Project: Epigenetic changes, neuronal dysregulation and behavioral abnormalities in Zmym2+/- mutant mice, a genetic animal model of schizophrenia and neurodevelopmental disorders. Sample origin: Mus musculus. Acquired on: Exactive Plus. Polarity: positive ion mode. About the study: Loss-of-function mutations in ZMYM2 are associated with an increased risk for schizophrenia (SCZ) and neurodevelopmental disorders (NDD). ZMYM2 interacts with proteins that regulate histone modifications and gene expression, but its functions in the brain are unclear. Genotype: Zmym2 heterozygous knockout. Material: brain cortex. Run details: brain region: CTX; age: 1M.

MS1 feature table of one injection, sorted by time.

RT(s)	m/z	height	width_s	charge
333	388.342	2.1e5	9	-
333	265.253	2.0e5	7	1
333	622.409	8.3e4	3	-
333	328.321	5.8e5	3	1
333	350.304	2.1e5	3	1
334	357.300	6.2e5	7	1
334	323.256	1.7e5	4	1
334	395.257	1.6e5	4	1
335	518.370	8.0e4	3	-
335	369.337	8.6e4	5	-
336	361.332	1.7e5	5	-
336	228.196	4.8e5	3	1
336	417.369	2.5e5	3	1
336	425.215	2.4e5	16	1
336	424.283	9.4e4	4	-
336	242.212	1.5e5	3	-
336	444.382	9.4e4	3	-
336	378.358	8.7e4	5	-
337	348.290	2.7e5	3	1
337	249.185	2.4e5	7	1
337	356.280	2.1e5	3	1
337	697.561	1.9e5	3	-
337	253.253	8.2e4	4	-
338	383.256	4.9e5	4	1
338	376.343	2.7e5	4	1
338	711.577	1.6e5	2	1
338	384.347	9.5e4	4	1
338	580.365	6.4e5	3	1
338	284.295	2.7e5	4	1
338	698.563	9.1e4	3	-
338	491.295	1.2e5	4	-
339	343.285	2.3e5	5	1
339	325.274	9.0e4	5	-
339	436.356	1.3e5	3	-
339	496.250	1.2e5	3	-
339	395.353	1.0e5	8	-
340	504.391	1.1e5	4	-
341	550.388	5.6e5	4	1
341	423.347	1.0e5	12	-
341	365.267	1.3e5	5	-
341	509.346	1.2e5	3	1
341	386.363	1.2e5	4	1
341	539.350	8.9e4	3	-
341	377.303	2.9e5	3	1
341	355.321	2.5e5	4	1
341	301.212	2.3e5	2	-
341	363.182	1.9e5	4	1
341	355.216	1.9e5	4	1
341	491.371	1.4e5	6	1
341	477.356	1.4e5	5	1
341	327.221	1.1e5	4	-
341	377.198	1.1e5	4	-
341	393.299	1.0e5	5	-
341	369.199	9.9e4	3	-
341	380.173	9.8e4	3	-
341	337.310	8.7e4	4	-
341	573.416	7.7e4	3	-
342	369.337	2.6e5	9	-
342	295.195	2.1e5	3	1
342	379.321	1.3e5	5	-
342	463.340	1.2e5	5	-
342	551.435	1.1e5	3	1
342	547.398	1.1e5	5	1
342	329.245	1.1e5	3	-
342	445.186	9.0e4	5	-
342	431.170	8.7e4	4	-
342	533.382	8.3e4	5	-
342	527.451	7.9e4	7	-
342	448.160	7.6e4	4	-
342	428.374	2.4e5	5	1
342	414.358	1.4e5	4	1
342	420.319	9.4e4	5	-
342	561.413	9.1e4	4	1
342	642.516	8.4e4	3	-
342	397.332	2.5e5	4	1
342	411.347	5.8e5	4	1
342	442.390	3.0e5	5	-
342	393.337	2.5e5	4	1
342	375.326	9.7e4	4	-
343	433.329	3.7e5	4	1
343	324.290	1.8e5	3	1
343	598.490	9.3e4	3	1
343	325.311	7.8e4	12	-
343	350.304	2.4e5	3	1
343	451.149	7.9e4	28	-
343	328.321	6.4e5	3	1
343	443.393	8.6e4	6	-
343	401.342	1.8e5	3	1
344	554.463	1.1e5	4	1
344	399.251	4.3e5	7	1
344	422.384	1.7e5	4	-
344	466.411	1.6e5	4	1
344	354.337	1.4e5	4	1
344	510.437	1.3e5	4	1
345	552.371	1.1e5	5	-
345	228.196	5.6e5	4	1
345	417.369	4.1e5	3	1
345	242.212	1.8e5	3	-
345	244.191	1.7e5	3	-
345	378.358	1.7e5	4	1
